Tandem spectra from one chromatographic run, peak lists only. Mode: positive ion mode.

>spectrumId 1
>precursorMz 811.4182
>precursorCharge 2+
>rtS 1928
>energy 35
# Peak m/z;Height
666.5269;15
680.2774;50
680.9690;17
722.8715;11
736.7733;100
737.4770;35
788.5290;21
793.9817;8
1065.5374;5
1066.4727;8
1164.6763;9
1165.6066;17
1166.5621;6
1222.5226;9

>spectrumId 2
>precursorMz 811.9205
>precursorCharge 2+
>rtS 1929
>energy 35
# Peak m/z;Height
666.7994;12
680.1545;27
680.9442;47
722.8187;9
723.5290;10
728.4928;7
736.6424;24
737.4773;100
788.8428;21
794.3013;9
802.5483;7
1164.6444;7
1165.5308;10
1166.4734;14

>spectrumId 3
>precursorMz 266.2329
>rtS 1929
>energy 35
# Peak m/z;Height
138.1608;4
166.0675;11
167.0361;5
174.0371;9
202.1050;41
222.0989;4
238.0526;100
248.2521;10
249.1294;40

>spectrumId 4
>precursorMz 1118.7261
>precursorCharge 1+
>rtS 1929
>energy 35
# Peak m/z;Height
673.2277;5
705.4099;8
794.3256;71
818.2531;4
836.4762;6
902.3759;7
920.4906;9
956.2896;100
1064.4346;5
1082.3718;9

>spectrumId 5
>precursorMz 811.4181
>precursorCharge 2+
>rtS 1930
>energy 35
# Peak m/z;Height
666.1525;14
666.9215;6
680.1768;49
680.9678;18
722.7693;15
736.7650;100
737.4667;32
788.3595;18
788.9729;9
794.0521;10
1066.4692;8
1164.4231;8
1165.5355;20
1222.5112;12

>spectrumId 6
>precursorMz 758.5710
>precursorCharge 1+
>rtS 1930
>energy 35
# Peak m/z;Height
281.1874;25
317.8319;20
413.2686;11
478.4045;31
496.2700;22
502.3452;100
520.2488;13
525.4310;8
575.3207;8
586.4582;9
596.1830;15
602.0237;9
667.8824;10
740.2509;17

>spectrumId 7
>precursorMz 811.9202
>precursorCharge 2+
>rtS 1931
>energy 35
# Peak m/z;Height
667.0479;14
680.1789;22
680.9795;57
722.8306;8
723.5627;15
736.7198;37
737.4787;100
788.8558;22
793.9605;10
1066.4712;6
1067.5356;7
1165.5389;12
1166.4762;12
1223.5206;7

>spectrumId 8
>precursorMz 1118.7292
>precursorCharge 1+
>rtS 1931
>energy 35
# Peak m/z;Height
705.1279;5
794.4131;70
818.2529;5
836.3330;4
902.4281;5
920.4816;7
956.2657;100
1064.4833;3
1082.4978;4

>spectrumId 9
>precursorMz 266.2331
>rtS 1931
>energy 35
# Peak m/z;Height
166.0831;9
167.1052;7
174.0853;4
201.9193;48
237.9590;100
248.0721;12
249.2142;10
257.3018;7

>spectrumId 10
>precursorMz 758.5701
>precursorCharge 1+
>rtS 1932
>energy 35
# Peak m/z;Height
280.9288;26
415.2573;14
428.9366;15
478.3347;41
496.3859;71
502.3841;100
520.5273;15
547.2532;19
575.7665;13
596.5147;18
639.4271;16
698.3793;14
740.3815;24
741.5845;22

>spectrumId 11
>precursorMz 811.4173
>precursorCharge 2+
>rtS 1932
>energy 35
# Peak m/z;Height
666.2150;13
679.7960;10
680.4700;57
722.8466;14
736.5818;40
737.2156;100
788.4039;16
789.1827;9
794.0970;8
802.1290;6
1066.4944;8
1164.4879;6
1165.5027;22
1222.6479;9

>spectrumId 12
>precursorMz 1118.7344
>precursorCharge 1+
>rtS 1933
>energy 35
# Peak m/z;Height
673.3741;7
705.4514;11
776.2598;4
794.2641;88
818.3131;4
902.4830;8
920.3815;11
956.2571;100
1082.4510;5

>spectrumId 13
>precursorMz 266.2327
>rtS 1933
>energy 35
# Peak m/z;Height
138.1451;5
166.0182;13
167.0509;10
174.0842;12
202.0333;87
223.0018;10
229.9791;4
238.0255;100
249.2545;47
251.0913;4

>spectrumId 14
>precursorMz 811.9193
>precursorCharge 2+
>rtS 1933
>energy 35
# Peak m/z;Height
666.1596;6
666.9183;10
680.1707;22
680.9404;45
723.2885;14
736.6728;30
737.4735;100
788.9434;23
793.9189;6
794.6227;9
1067.4158;6
1165.4717;11
1166.4531;14
1223.5535;6

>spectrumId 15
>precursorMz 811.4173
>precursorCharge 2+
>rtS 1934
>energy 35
# Peak m/z;Height
666.5235;13
680.3914;54
722.9451;17
736.9263;100
737.8466;5
788.4470;21
793.4319;5
794.0989;6
801.9230;4
1066.4792;5
1164.5612;5
1165.5815;13
1166.5085;5
1222.5115;6

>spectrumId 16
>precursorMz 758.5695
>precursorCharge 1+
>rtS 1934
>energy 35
# Peak m/z;Height
281.2014;41
375.8362;22
419.1666;40
451.9407;71
478.4820;43
496.3066;76
502.4070;100
520.2495;28
627.1397;39
659.8658;19
678.4517;26
687.3505;44
722.3436;21
740.5884;31

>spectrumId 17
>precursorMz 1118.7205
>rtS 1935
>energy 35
# Peak m/z;Height
673.4459;8
705.3506;10
776.3713;5
794.3683;84
818.3702;6
884.3361;3
902.2776;7
919.9521;3
920.5959;5
956.3857;100
1064.2799;3
1082.2480;8

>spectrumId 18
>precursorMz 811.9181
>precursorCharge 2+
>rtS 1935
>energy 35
# Peak m/z;Height
666.3992;5
667.0677;11
680.3763;30
681.0449;34
723.5355;12
728.5798;8
736.7380;36
737.4816;100
789.0040;21
794.1857;12
1067.4988;6
1165.4758;10
1166.5316;20
1223.5156;6

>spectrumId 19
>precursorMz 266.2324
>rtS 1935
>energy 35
# Peak m/z;Height
138.0060;3
166.1221;15
167.1332;6
174.0580;6
201.2440;5
202.0370;68
202.9315;3
223.0479;4
238.0136;100
249.1504;34

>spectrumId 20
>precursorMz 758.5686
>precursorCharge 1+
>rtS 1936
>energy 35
# Peak m/z;Height
319.3034;22
443.1145;22
478.5430;63
496.2351;100
501.8820;11
514.2567;14
535.7772;15
537.1308;11
586.5500;31
611.2026;13
616.2967;20
667.4484;14
740.1909;24
743.2914;12

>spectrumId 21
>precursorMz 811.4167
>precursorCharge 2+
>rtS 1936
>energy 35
# Peak m/z;Height
666.5545;15
679.9268;10
680.5303;43
722.9626;15
736.9258;100
788.5417;19
793.6603;6
995.4517;4
1065.5186;4
1066.4839;6
1164.6007;7
1165.5822;14
1166.5439;5
1222.4719;6

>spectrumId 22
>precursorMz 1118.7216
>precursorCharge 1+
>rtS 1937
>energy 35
# Peak m/z;Height
673.3334;3
705.4678;8
794.3690;77
818.5396;4
884.2117;3
902.6082;3
920.1426;3
956.3147;100
1082.4631;9

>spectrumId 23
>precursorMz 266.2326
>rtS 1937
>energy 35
# Peak m/z;Height
165.9964;14
167.1339;6
174.0512;9
195.1310;4
201.9963;56
222.9279;5
237.9580;100
249.1543;24
251.0347;4

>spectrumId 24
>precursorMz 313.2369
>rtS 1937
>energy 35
# Peak m/z;Height
247.0169;5
277.2034;10
285.0037;7
295.2255;100

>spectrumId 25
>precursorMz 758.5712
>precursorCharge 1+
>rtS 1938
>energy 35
# Peak m/z;Height
316.2267;3
359.9116;4
450.0305;4
474.3256;6
478.3261;31
496.6054;22
502.3649;100
575.6199;17
589.3734;11
596.6796;3
637.6295;3
694.9476;6
704.4495;4
740.0853;10

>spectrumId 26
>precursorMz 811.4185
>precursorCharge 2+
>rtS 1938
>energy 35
# Peak m/z;Height
666.1532;11
680.3151;53
681.0588;12
722.9577;18
728.1251;7
736.8172;100
737.5163;24
788.3463;19
793.3882;6
794.0974;7
1066.5068;6
1164.4823;7
1165.5563;19
1166.5759;6

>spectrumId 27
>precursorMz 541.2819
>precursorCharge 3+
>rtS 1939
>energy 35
# Peak m/z;Height
491.3267;12
497.8790;3
509.6263;9
525.7306;7
680.1182;5
736.5233;100
737.3981;4

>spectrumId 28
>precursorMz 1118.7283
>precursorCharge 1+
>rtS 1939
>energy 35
# Peak m/z;Height
395.2081;4
673.5665;7
719.6715;7
776.7017;6
794.3793;100
818.2815;5
884.4246;4
890.5918;5
902.4153;13
920.5591;7
954.1396;8
955.8422;8
956.4485;98
980.6090;10

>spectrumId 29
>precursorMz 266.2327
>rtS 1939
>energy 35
# Peak m/z;Height
166.1278;9
167.1620;9
174.1144;5
201.9948;56
222.0182;3
223.0251;4
230.1177;3
238.0118;100
249.1303;74

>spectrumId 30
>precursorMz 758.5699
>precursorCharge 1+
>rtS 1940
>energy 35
# Peak m/z;Height
281.2084;14
429.0873;27
446.2510;9
478.3045;93
496.4795;95
501.8010;23
502.4271;100
566.0692;13
575.7442;9
644.6208;11
702.3016;11
722.1266;28
740.4778;51
743.1091;20

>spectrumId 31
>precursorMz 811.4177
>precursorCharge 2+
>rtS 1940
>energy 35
# Peak m/z;Height
666.4958;10
680.2695;37
680.9652;17
723.0786;11
736.9331;100
737.9816;5
788.5189;24
793.2231;5
794.0883;7
1066.4563;6
1164.5583;7
1165.5261;18
1166.4871;6
1222.4653;8

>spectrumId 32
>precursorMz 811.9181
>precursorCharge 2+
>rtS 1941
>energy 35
# Peak m/z;Height
666.9301;16
680.3970;40
681.0626;49
722.8758;7
723.5212;17
728.5456;10
736.8725;68
737.5921;100
788.8757;30
794.1346;19
1066.3926;9
1067.4670;8
1165.4553;18
1166.5145;19

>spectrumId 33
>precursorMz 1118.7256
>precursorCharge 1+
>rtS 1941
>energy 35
# Peak m/z;Height
502.3278;5
556.3920;5
682.4271;8
705.5421;6
794.2460;41
794.8666;7
818.4647;21
838.5107;5
902.2605;5
920.3873;19
937.9897;5
945.3904;4
956.2386;100
1046.3728;8

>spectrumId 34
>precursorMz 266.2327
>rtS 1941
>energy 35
# Peak m/z;Height
165.9858;7
167.0343;5
174.0110;8
202.0488;64
223.2621;5
237.9296;100
249.1868;9

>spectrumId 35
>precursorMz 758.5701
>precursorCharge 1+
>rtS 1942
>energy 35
# Peak m/z;Height
249.0569;8
281.1295;6
404.0952;13
494.3548;11
496.7113;26
500.6659;24
502.3754;100
573.4445;5
594.2501;21
596.3305;6
617.5236;4
726.8704;5
727.7955;11
740.4302;7

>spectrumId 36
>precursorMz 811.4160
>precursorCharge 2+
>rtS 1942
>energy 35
# Peak m/z;Height
666.2293;11
680.3580;51
723.0022;16
728.1874;6
736.9289;100
788.2615;18
788.9999;3
793.9321;6
1065.4132;3
1066.5305;6
1164.6545;9
1165.5691;17
1166.5803;3
1222.5502;6

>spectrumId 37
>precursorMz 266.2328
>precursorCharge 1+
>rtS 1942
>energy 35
# Peak m/z;Height
138.0339;3
166.0878;14
167.1231;5
174.0295;6
201.9915;50
202.9213;3
237.9580;100
248.2042;12
249.0532;15
257.0687;8
258.1652;4

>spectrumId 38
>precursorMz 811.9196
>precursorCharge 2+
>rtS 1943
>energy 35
# Peak m/z;Height
666.1807;10
666.9471;8
680.1895;28
680.9960;51
723.1409;14
728.5604;8
736.8047;44
737.4971;100
788.8870;30
794.1429;16
1067.4189;8
1165.5709;13
1166.5277;16
1223.5836;7

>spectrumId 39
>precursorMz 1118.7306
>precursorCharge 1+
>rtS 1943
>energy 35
# Peak m/z;Height
337.3826;6
666.0441;9
776.3372;39
785.3599;6
794.4083;80
831.2926;12
848.3279;7
956.2938;100
980.4604;18
1005.7161;10
1046.4470;14
1058.6272;24
1082.3523;17
1101.0189;9

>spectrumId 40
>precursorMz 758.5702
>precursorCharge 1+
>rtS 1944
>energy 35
# Peak m/z;Height
258.7777;7
382.1158;7
476.8853;11
478.3450;36
496.5188;40
502.4399;100
520.3313;9
539.0524;7
575.4464;10
596.1773;18
683.5047;16
711.8387;11
717.4682;8
739.4385;8

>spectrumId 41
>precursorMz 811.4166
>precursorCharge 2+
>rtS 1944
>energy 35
# Peak m/z;Height
666.2298;11
679.7742;10
680.4726;39
722.7889;11
728.4651;5
736.3286;9
737.0341;100
788.5114;23
793.8192;9
801.8785;5
1066.4941;7
1164.5355;6
1165.5359;15
1222.5120;7

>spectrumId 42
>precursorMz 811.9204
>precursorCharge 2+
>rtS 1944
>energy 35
# Peak m/z;Height
666.1077;8
666.9623;15
680.1607;28
680.8804;50
723.4652;16
736.6811;38
737.3302;100
737.9773;36
788.7805;26
789.3936;9
794.1400;16
1165.4600;15
1166.5226;20
1223.5802;9

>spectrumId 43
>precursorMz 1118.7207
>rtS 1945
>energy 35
# Peak m/z;Height
418.4882;16
500.2880;14
671.3531;12
751.0490;27
781.5709;12
794.5660;56
831.1912;13
838.0911;21
902.2406;16
920.4926;11
956.2897;100
970.4231;20
1100.3701;37
1101.3220;17

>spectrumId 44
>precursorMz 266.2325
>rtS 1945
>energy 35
# Peak m/z;Height
114.9105;5
137.9343;4
166.1424;14
167.0680;6
174.1459;5
195.1690;3
202.0165;65
223.1294;4
238.0205;100
238.9105;3
248.3142;9
249.1503;31

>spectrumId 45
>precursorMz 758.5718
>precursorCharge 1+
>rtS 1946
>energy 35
# Peak m/z;Height
265.0938;17
341.1259;19
366.3688;21
472.1089;16
478.5068;62
496.2808;83
499.4600;19
502.1636;100
520.2285;27
575.5148;35
660.1921;20
691.0281;22
714.5873;19
740.1935;27

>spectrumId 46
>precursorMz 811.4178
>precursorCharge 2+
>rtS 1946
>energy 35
# Peak m/z;Height
666.2191;13
667.0621;7
680.2600;40
680.9785;17
722.7464;15
736.7429;100
737.5539;30
788.4232;16
789.1456;7
794.2204;8
1066.3784;6
1164.5410;9
1165.5239;18
1222.6130;8

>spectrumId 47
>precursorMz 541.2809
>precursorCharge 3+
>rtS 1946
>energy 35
# Peak m/z;Height
491.3144;13
497.8372;4
509.7191;10
525.5830;7
679.9809;4
736.5305;100

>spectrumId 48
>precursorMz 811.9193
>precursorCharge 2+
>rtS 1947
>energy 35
# Peak m/z;Height
666.0658;9
667.0099;15
680.1993;28
680.9124;58
723.3975;16
728.6766;7
736.8977;65
737.5569;100
788.9954;35
794.3506;11
1066.5284;9
1165.6038;17
1166.5771;15
1223.5586;7

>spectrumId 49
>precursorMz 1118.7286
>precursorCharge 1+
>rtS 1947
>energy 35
# Peak m/z;Height
410.4946;25
487.4666;9
611.4108;8
628.6000;8
630.0232;10
647.6190;7
653.4711;11
794.2675;99
934.0630;19
956.3546;100
1046.1842;10
1082.5662;19
1100.3300;21
1100.9473;27

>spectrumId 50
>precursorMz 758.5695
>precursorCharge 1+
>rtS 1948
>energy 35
# Peak m/z;Height
264.8812;8
398.8500;11
496.2089;49
502.2340;100
575.5767;9
577.4195;9
584.4072;7
603.6398;7
611.4067;8
714.2281;7
721.7062;18
740.5727;20
743.4063;23
749.5266;9

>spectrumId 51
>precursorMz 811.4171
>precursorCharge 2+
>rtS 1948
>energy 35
# Peak m/z;Height
666.3303;14
680.2108;54
680.9044;12
722.8201;12
723.5557;8
728.1442;8
736.7288;100
737.4573;43
788.4579;22
794.1677;7
1066.4962;7
1164.5000;8
1165.5017;21
1222.5018;7

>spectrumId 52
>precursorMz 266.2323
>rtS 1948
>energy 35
# Peak m/z;Height
166.0491;11
167.1351;8
173.9711;8
174.8821;5
202.0326;49
238.0113;100
248.2506;21
249.1146;57
257.1127;4
257.7545;4

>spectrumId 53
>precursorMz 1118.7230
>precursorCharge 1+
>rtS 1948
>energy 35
# Peak m/z;Height
671.0663;13
677.3954;8
681.4371;11
794.2279;41
799.4812;10
818.4907;8
827.3887;12
875.7612;13
902.4841;22
956.2871;100
989.6273;9
1034.4946;9
1078.2208;14
1082.5403;9

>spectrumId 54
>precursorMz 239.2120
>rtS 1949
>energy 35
# Peak m/z;Height
88.8850;23
125.0670;27
132.9988;67
137.1549;21
162.8075;30
175.1209;27
181.1432;28
193.2132;34
194.0126;28
203.2588;52
204.0990;27
216.0076;18
221.1678;100
230.1621;41

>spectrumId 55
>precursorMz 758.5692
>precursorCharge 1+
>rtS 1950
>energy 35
# Peak m/z;Height
424.2117;18
450.0293;20
464.2513;18
478.5460;100
496.4023;88
497.2933;19
502.3857;53
585.1794;25
617.3038;39
666.5190;11
686.5858;10
714.5187;9
736.9836;17
741.1979;15

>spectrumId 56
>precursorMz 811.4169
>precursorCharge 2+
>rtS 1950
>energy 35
# Peak m/z;Height
666.2039;10
666.9219;3
680.3838;47
722.8054;9
728.1003;4
736.9548;100
788.5159;17
793.6436;6
802.1821;4
1066.4668;5
1164.4623;6
1165.5164;14
1166.5535;4
1222.4812;6

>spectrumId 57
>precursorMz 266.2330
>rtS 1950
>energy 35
# Peak m/z;Height
138.0825;5
166.1405;16
167.0243;5
174.1714;5
201.9712;55
223.1433;3
237.9748;100
248.1793;8
249.0927;17

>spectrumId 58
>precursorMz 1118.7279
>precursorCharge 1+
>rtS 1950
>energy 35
# Peak m/z;Height
501.9970;35
647.2025;23
689.9562;28
792.1631;7
794.2646;52
827.4661;7
875.2233;24
919.6040;14
971.8037;17
989.3672;73
1046.8643;11
1060.5918;100

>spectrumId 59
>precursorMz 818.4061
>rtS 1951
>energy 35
# Peak m/z;Height
308.3225;7
472.3263;7
665.9194;25
679.9907;72
687.8494;14
722.4562;9
736.3014;67
737.0037;31
744.3900;14
777.9443;63
786.3796;100
787.0133;40
801.2848;24
808.4417;9

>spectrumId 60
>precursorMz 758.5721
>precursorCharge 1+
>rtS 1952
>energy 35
# Peak m/z;Height
251.9627;10
281.0840;23
296.0483;7
469.2784;17
478.5308;8
496.4840;61
497.4012;8
502.2839;100
520.2480;16
553.2812;58
622.4235;11
650.2247;17
704.1472;8
740.5270;27

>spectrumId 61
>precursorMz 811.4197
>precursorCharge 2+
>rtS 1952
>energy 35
# Peak m/z;Height
666.4246;19
679.9305;21
680.5433;49
722.7811;17
728.0302;9
736.7235;100
737.5009;39
788.4542;33
793.5843;9
802.1026;6
1066.4670;8
1164.4960;11
1165.4508;20
1166.5695;6

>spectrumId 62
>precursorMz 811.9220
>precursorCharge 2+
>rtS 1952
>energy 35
# Peak m/z;Height
666.2152;7
667.0179;15
680.3477;45
681.0329;49
723.4310;24
736.8650;72
737.5605;100
789.0430;29
794.1489;20
1164.5310;9
1165.5236;16
1166.5752;19
1222.5422;8
1223.5190;9

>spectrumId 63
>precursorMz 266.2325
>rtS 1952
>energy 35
# Peak m/z;Height
138.0412;4
166.0472;12
167.0948;9
174.1416;8
201.9578;60
220.2812;3
223.0044;4
237.9495;100
248.2547;11
249.1529;39
257.8214;4

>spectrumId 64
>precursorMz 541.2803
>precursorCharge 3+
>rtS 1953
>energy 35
# Peak m/z;Height
491.4069;13
497.8812;6
509.6459;8
525.5955;6
679.9560;5
736.5091;100

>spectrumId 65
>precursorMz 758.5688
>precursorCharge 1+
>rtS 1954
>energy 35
# Peak m/z;Height
307.3777;9
325.0714;100
386.1681;26
422.5138;15
478.4482;73
502.4111;85
550.2332;25
586.5690;42
596.6680;28
602.6152;11
641.2090;24
676.4016;40
713.9114;45
740.3250;55

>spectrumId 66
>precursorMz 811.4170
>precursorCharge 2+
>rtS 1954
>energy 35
# Peak m/z;Height
666.2690;9
666.9579;7
680.2000;54
681.0012;18
722.9397;14
736.7382;100
737.4920;37
788.5536;23
793.6824;15
1066.4712;9
1164.5955;12
1165.5300;19
1166.4502;7
1222.5789;9

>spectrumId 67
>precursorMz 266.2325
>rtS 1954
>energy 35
# Peak m/z;Height
138.0449;3
166.0350;9
167.1051;5
173.9242;11
202.0503;55
237.9242;100
249.1904;29
258.0547;5

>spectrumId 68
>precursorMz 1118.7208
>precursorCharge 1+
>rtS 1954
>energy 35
# Peak m/z;Height
486.2364;14
627.4501;13
718.2215;6
794.3322;14
827.5914;6
880.3684;42
881.2836;9
920.0186;11
940.9764;14
942.1155;5
956.4644;100
1043.8330;13
1055.4104;13
1074.3611;15

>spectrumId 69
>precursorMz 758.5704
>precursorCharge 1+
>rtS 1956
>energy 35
# Peak m/z;Height
265.0098;9
281.1499;7
478.2173;13
496.3281;100
502.4809;93
575.3351;48
587.4858;22
595.4826;8
596.3278;9
604.8684;9
658.2370;16
740.2009;13
741.1245;18

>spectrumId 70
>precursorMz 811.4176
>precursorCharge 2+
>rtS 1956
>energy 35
# Peak m/z;Height
666.3716;16
680.2053;51
680.8787;11
722.8121;11
736.7662;100
737.4867;32
788.3120;18
788.9554;8
793.7022;11
1066.4645;10
1164.4792;10
1165.4850;20
1166.4989;6
1222.5198;8

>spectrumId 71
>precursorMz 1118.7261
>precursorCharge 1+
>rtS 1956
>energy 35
# Peak m/z;Height
485.2832;11
604.9048;18
645.4011;12
649.4991;19
776.5859;22
794.4940;20
835.8390;15
920.4313;19
938.5308;9
939.6124;3
956.3434;100
1060.6375;23

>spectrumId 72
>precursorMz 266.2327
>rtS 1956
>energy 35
# Peak m/z;Height
166.0504;12
167.0545;5
173.9748;8
202.1113;39
223.0121;4
238.0567;100
249.1930;8

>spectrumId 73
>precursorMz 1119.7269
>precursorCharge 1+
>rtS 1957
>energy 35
# Peak m/z;Height
759.4213;5
776.8102;7
795.3273;58
814.2606;9
819.6870;24
939.6193;4
956.9797;100
957.7073;3
981.4905;16
990.5612;18
1001.6335;10
1054.9944;17

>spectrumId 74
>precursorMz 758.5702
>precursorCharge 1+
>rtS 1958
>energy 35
# Peak m/z;Height
300.1633;14
422.3358;18
478.2501;12
496.3710;100
502.3207;98
520.3648;15
522.9002;4
585.4477;7
586.5844;8
588.2978;6
596.4220;11
698.1177;8
721.4699;6
740.3425;24

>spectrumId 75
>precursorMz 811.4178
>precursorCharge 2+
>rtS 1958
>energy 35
# Peak m/z;Height
666.5657;12
679.8668;13
680.5192;51
722.9562;16
736.8349;100
737.5406;24
788.4582;21
793.6407;11
995.4351;4
1066.5226;7
1164.4703;9
1165.5449;19
1166.4590;5
1222.5095;9

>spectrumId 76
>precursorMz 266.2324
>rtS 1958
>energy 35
# Peak m/z;Height
138.1393;5
166.0738;9
167.0033;9
174.1428;10
195.0918;4
201.9656;55
202.9928;3
238.0293;100
248.2634;21
249.1164;79

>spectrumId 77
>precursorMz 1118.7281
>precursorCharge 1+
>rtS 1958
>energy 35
# Peak m/z;Height
514.6031;9
546.3412;17
682.3259;15
794.3526;100
805.2271;11
817.4113;11
818.2645;10
825.9811;14
836.0004;11
846.2555;21
926.4984;9
956.2699;85
956.8761;12
987.6688;11

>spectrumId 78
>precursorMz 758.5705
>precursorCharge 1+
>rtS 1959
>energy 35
# Peak m/z;Height
280.9393;15
341.2537;16
443.1936;18
478.3908;19
496.4083;42
502.3612;100
520.3354;10
533.4151;35
570.9849;21
575.3730;95
617.2294;34
714.7782;49
730.4709;23
740.1320;71

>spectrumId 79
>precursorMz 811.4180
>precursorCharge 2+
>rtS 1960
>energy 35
# Peak m/z;Height
666.2078;11
680.2128;48
680.9558;13
722.8100;12
736.7818;100
737.5074;21
788.2604;14
789.0070;6
793.8325;7
1066.4945;7
1164.4932;9
1165.4865;16
1166.6118;5
1222.5684;6

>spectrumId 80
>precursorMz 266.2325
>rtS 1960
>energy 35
# Peak m/z;Height
138.0259;4
166.0154;7
166.9885;5
174.0873;4
195.1527;3
202.0352;45
238.0623;100
239.1284;5
248.1770;9
249.2522;9

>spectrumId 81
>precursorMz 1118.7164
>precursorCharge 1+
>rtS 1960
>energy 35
# Peak m/z;Height
510.2703;15
544.3751;8
687.6044;11
794.1854;40
795.2930;8
826.6674;10
827.3296;20
840.3857;6
875.4235;6
956.2955;100
988.5688;5
989.3740;10
1090.5244;15
1100.4480;14

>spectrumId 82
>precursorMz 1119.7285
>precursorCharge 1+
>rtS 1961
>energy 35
# Peak m/z;Height
655.3195;8
708.1805;5
777.3589;17
786.3943;7
795.3518;95
807.7625;7
836.3514;10
909.7922;13
921.4026;7
955.9244;12
957.2761;100
1035.6742;7
1054.2302;16
1081.2615;11

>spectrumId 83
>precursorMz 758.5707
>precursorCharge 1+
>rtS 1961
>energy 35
# Peak m/z;Height
419.2378;12
448.3629;13
478.3833;65
496.2266;100
502.3912;71
507.0503;35
536.2100;12
573.8002;33
575.4853;35
579.6472;40
599.6168;14
617.3190;26
722.1011;19
731.5296;66

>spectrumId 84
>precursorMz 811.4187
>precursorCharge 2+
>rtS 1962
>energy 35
# Peak m/z;Height
666.2095;12
680.4236;57
722.8975;15
736.7685;100
737.4423;31
788.5031;24
793.8599;8
802.1718;5
1065.4161;5
1066.4435;7
1164.5177;7
1165.5076;19
1166.5857;5
1222.4991;7

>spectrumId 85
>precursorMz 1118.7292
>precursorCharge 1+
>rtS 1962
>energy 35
# Peak m/z;Height
681.4162;11
705.2855;15
743.5724;3
776.4781;3
794.3466;62
809.3157;8
835.2311;6
920.3411;8
938.3662;5
956.2937;100
989.4662;23
1015.2053;5
1082.5332;8
1100.5245;16

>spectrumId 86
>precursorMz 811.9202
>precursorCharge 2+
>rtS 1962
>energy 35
# Peak m/z;Height
666.2538;10
666.9971;13
680.3214;40
681.0653;43
723.5383;17
728.5495;6
736.7903;59
737.4916;100
789.0135;25
794.1480;12
1067.5659;6
1165.5880;13
1166.4768;21
1223.4548;7

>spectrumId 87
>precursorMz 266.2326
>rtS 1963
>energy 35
# Peak m/z;Height
138.0787;5
165.9894;9
167.0961;8
174.0270;10
195.1970;3
201.9658;64
203.0474;4
237.9729;100
239.1454;10
248.2919;10
249.1779;8

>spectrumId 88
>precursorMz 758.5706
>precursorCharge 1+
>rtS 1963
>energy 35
# Peak m/z;Height
251.1636;4
281.0623;13
358.1276;10
478.4681;15
496.3812;100
502.3194;20
573.6787;7
575.6287;10
618.3752;6
660.1109;8
698.0825;4
713.2766;6
722.5043;26
739.9530;6

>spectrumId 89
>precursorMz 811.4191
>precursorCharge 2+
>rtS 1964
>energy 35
# Peak m/z;Height
666.2563;14
680.2728;55
680.9344;16
723.0374;14
728.1082;7
736.8386;100
737.5217;23
788.6476;24
793.4214;7
794.2322;9
1066.5010;7
1164.4330;12
1165.5723;22
1222.5771;6

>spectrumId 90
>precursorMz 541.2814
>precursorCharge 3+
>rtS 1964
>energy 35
# Peak m/z;Height
491.3927;14
509.6308;8
525.6960;5
680.1443;6
736.5125;100

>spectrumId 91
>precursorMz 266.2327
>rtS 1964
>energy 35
# Peak m/z;Height
166.1359;9
167.0908;6
174.0574;11
202.0716;48
222.9240;5
238.0674;100
239.2161;9
248.2997;5
249.2231;7
250.8677;4

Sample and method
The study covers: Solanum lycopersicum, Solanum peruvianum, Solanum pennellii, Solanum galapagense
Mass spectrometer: LTQ-FT (Thermo Fisher Scientific)
Sample: cultivar: LA1589; organism: Solanum pimpinellifolium; tissue: fruit
Data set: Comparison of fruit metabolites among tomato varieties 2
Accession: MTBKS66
